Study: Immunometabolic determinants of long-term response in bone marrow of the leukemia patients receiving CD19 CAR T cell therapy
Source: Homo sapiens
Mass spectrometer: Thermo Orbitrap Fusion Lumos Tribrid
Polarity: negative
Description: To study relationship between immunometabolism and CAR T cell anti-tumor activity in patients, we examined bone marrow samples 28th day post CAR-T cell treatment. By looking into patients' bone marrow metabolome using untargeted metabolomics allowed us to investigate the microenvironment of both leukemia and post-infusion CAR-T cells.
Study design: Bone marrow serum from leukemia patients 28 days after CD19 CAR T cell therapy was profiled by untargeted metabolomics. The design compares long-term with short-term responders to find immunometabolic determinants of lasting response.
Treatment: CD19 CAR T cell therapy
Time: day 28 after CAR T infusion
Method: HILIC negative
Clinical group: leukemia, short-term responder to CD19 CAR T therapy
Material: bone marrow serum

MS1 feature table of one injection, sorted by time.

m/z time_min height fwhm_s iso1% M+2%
454.9191 6.88 1.9e5 4 - -
356.9415 6.88 1.9e5 4 - -
338.9294 6.88 1.6e5 5 - -
394.2520 6.88 1.1e5 5 - -
171.0065 6.88 1.0e5 5 - -
134.9436 6.88 9.6e4 13 - -
97.9772 6.88 9.2e4 4 - -
132.9464 6.89 2.5e5 12 - -
552.8972 6.89 8.4e4 4 - -
157.2618 6.89 7.4e4 5 - -
238.9940 6.91 1.5e5 25 - -
336.9711 6.92 2.3e5 13 11 -
210.9626 6.93 2.9e5 9 - -
184.0979 6.93 2.8e5 3 - -
235.1215 6.93 8.2e4 5 - -
221.0307 6.94 5.3e5 3 - -
121.0295 6.94 1.7e5 28 - -
283.0798 6.94 1.6e5 5 20 -
426.8777 6.94 8.8e4 10 - -
159.9653 6.95 1.0e5 9 - -
87.0200 6.96 6.1e5 5 - -
160.0614 6.97 1.6e5 4 - -
246.0208 6.98 6.6e5 4 7 7
328.1073 6.98 1.7e5 4 10 -
248.9953 6.98 1.1e5 4 - -
150.0396 6.98 8.4e4 5 - -
276.0313 6.98 7.5e4 4 - -
230.0468 6.99 2.9e5 4 7 4
221.9763 6.99 9.0e4 4 - -
233.0213 6.99 8.3e4 4 - -
172.9579 7.03 6.8e5 16 - -
196.9943 7.03 3.2e5 10 - -
155.0826 7.03 1.3e5 5 - -
256.9610 7.03 9.5e4 7 - -
232.9247 7.04 2.1e5 8 - -
250.9816 7.04 9.9e4 7 - -
174.9540 7.04 9.5e4 10 - -
146.9659 7.05 2.0e5 8 - -
236.9528 7.06 2.5e5 6 - -
154.9474 7.06 1.8e5 15 - -
208.9346 7.07 1.9e5 7 - -
210.9313 7.07 1.0e5 6 - -
199.0585 7.08 4.5e5 15 - -
117.9286 7.08 1.8e5 14 - -
116.0099 7.08 1.8e5 5 - -
234.9758 7.08 1.6e5 16 - -
129.0305 7.08 9.2e4 6 - -
160.0615 7.08 1.8e5 5 - -
295.0647 7.08 1.5e5 7 - -
271.1035 7.08 1.1e5 9 - -
232.9755 7.08 1.0e5 19 16 -
114.9340 7.08 8.2e4 15 - -
158.9391 7.09 1.1e6 16 - -
194.9058 7.09 3.9e5 6 - -
98.9719 7.09 2.7e5 11 - -
96.9762 7.09 2.0e5 18 - -
171.9469 7.09 1.6e5 9 - -
99.9257 7.09 1.3e5 14 - -
303.0722 7.10 4.6e5 4 13 -
244.0674 7.10 2.5e5 6 - -
159.9392 7.10 1.2e5 15 - -
182.0751 7.10 1.1e5 9 - -
315.1298 7.10 8.6e4 5 - -
217.0482 7.11 1.4e6 7 7 32
99.0087 7.12 9.5e4 4 - -
215.0527 7.13 1.0e5 9 - -
313.1142 7.14 3.4e5 8 12 -
116.0353 7.15 1.3e6 4 5 -
296.0987 7.15 5.5e5 4 10 -
74.0247 7.15 3.8e5 4 - -
198.0384 7.15 1.9e5 3 - -
217.0030 7.17 6.2e5 20 - -
254.9610 7.17 1.8e5 9 - -
115.0036 7.18 7.0e5 8 - -
116.0099 7.18 6.0e5 6 - -
243.0551 7.18 1.9e5 8 - -
226.0333 7.18 1.2e5 5 - -
191.0198 7.18 9.7e4 11 - -
151.0261 7.18 7.6e4 10 - -
126.0196 7.19 1.3e6 5 5 -
144.0302 7.19 1.2e6 6 5 -
116.0716 7.19 9.8e5 2 - -
82.0298 7.19 2.8e5 5 - -
114.0196 7.19 1.6e5 6 - -
115.0259 7.19 1.1e5 6 - -
72.0201 7.19 8.7e4 6 - -
152.9958 7.19 8.5e4 3 - -
146.0822 7.21 1.4e6 5 6 -
294.1127 7.21 3.6e5 3 31 -
348.0156 7.21 2.1e5 6 19 -
228.0852 7.21 1.4e5 4 - -
320.9971 7.21 1.3e5 15 - -
99.0087 7.21 1.3e5 10 - -
257.9837 7.21 1.3e5 4 - -
324.0937 7.21 1.2e5 6 - -
432.9540 7.21 1.1e5 5 26 -
337.0544 7.21 1.1e5 8 - -
300.0572 7.21 9.7e4 7 - -
383.0653 7.21 8.7e4 7 - -
299.0062 7.21 7.4e4 13 - -
293.0490 7.22 1.2e6 9 8 -
75.0087 7.22 8.3e5 20 - -
293.1759 7.22 5.3e5 6 19 -
326.1457 7.22 4.2e5 5 17 -
255.0722 7.22 3.9e5 9 10 -
72.9930 7.22 2.6e5 10 - -
285.9998 7.22 1.9e5 7 12 24
117.0557 7.22 1.8e5 27 - -
311.1687 7.22 1.7e5 6 - -
147.0663 7.22 1.4e5 9 - -
367.1054 7.22 1.1e5 6 - -
282.1111 7.22 9.9e4 4 - -
253.0565 7.22 8.9e4 7 - -
129.0193 7.22 8.8e4 17 - -
309.1709 7.22 8.1e4 10 - -
88.0040 7.23 3.4e5 5 - -
155.0018 7.23 2.6e5 20 - -
245.9837 7.23 2.6e5 4 - -
268.0674 7.23 2.5e5 4 14 -
217.0362 7.23 2.3e5 8 - -
183.0159 7.23 2.1e5 5 - -
170.0071 7.23 1.5e5 5 - -
142.0509 7.23 1.5e5 5 - -
325.1844 7.23 1.3e5 7 18 -
299.0984 7.23 1.3e5 5 - -
283.0678 7.23 1.2e5 4 - -
145.0505 7.23 9.2e4 9 - -
222.0989 7.23 8.3e4 4 - -
167.9520 7.23 8.0e4 6 - -
267.0722 7.23 7.8e4 6 - -
128.0352 7.23 7.6e4 23 - -
89.0266 7.24 7.1e5 6 6 -
103.0036 7.24 3.2e5 4 - -
353.1025 7.24 2.1e5 4 - -
94.9806 7.24 1.7e5 21 - -
236.1054 7.24 1.5e5 6 - -
401.0759 7.24 1.4e5 5 - -
89.0292 7.24 1.2e5 5 - -
159.0662 7.24 8.1e4 7 - -
298.0835 7.24 7.6e4 4 - -
87.0087 7.25 1.3e6 9 - -
85.0295 7.25 1.1e6 13 - -
359.1197 7.25 9.7e5 5 11 -
119.0170 7.25 6.7e5 22 - -
95.0138 7.25 5.2e5 14 - -
125.0243 7.25 4.3e5 5 6 -
303.1791 7.25 2.1e5 4 - -
83.0138 7.25 2.1e5 14 - -
125.1189 7.25 1.3e5 4 - -
107.0350 7.25 1.3e5 6 - -
97.0291 7.25 1.2e5 8 - -
99.0451 7.25 9.1e4 8 - -
345.0156 7.25 8.3e4 4 - -
403.0004 7.25 8.1e4 6 - -
410.9878 7.25 7.6e4 2 - -
244.1461 7.25 7.5e4 4 - -
123.1157 7.26 9.4e5 4 - -
149.0455 7.26 7.5e5 9 - -
187.0975 7.26 1.2e5 8 - -
306.2010 7.26 1.1e5 2 - -
314.0917 7.26 1.0e5 2 - -
171.0662 7.26 9.0e4 4 - -
271.2330 7.27 9.5e5 2 - -
180.0666 7.27 8.4e5 3 - -
263.1827 7.27 2.1e5 2 - -
143.9914 7.27 9.0e4 4 - -
127.0011 7.28 1.3e6 2 - -
534.1377 7.28 1.1e6 3 - -
262.0696 7.28 4.6e5 4 - -
616.1413 7.28 4.4e5 3 - -
362.0810 7.28 3.0e5 2 - -
280.0777 7.28 2.7e5 3 - -
444.0840 7.28 2.6e5 4 - -
205.1187 7.28 2.2e5 2 - -
526.0865 7.28 1.7e5 2 - -
156.0528 7.29 7.1e5 4 - -
698.1446 7.29 2.4e5 2 - -
284.0517 7.29 2.1e5 4 - -
99.0064 7.29 1.8e5 13 - -
196.0591 7.30 9.7e5 3 - -
140.7862 7.30 3.4e5 9 - -
238.0558 7.30 3.3e5 3 - -
402.0621 7.30 1.7e5 3 - -
114.0560 7.31 1.3e6 3 - -
96.0203 7.31 6.1e5 4 - -
442.0685 7.31 5.3e5 3 - -
524.0717 7.31 4.7e5 3 - -
141.0027 7.31 4.2e5 3 - -
360.0656 7.31 4.0e5 2 - -
118.9696 7.31 2.2e5 7 - -
343.0620 7.31 1.9e5 9 - -
116.9725 7.32 7.4e5 7 - -
240.0807 7.32 2.8e5 13 - -
144.0242 7.32 2.7e5 7 - -
142.8333 7.32 2.2e5 8 - -
444.9860 7.32 2.1e5 3 - -
185.0434 7.32 1.2e5 4 - -
473.3312 7.32 1.2e5 4 - -
526.9898 7.33 1.5e5 3 - -
235.0194 7.33 1.2e5 4 - -
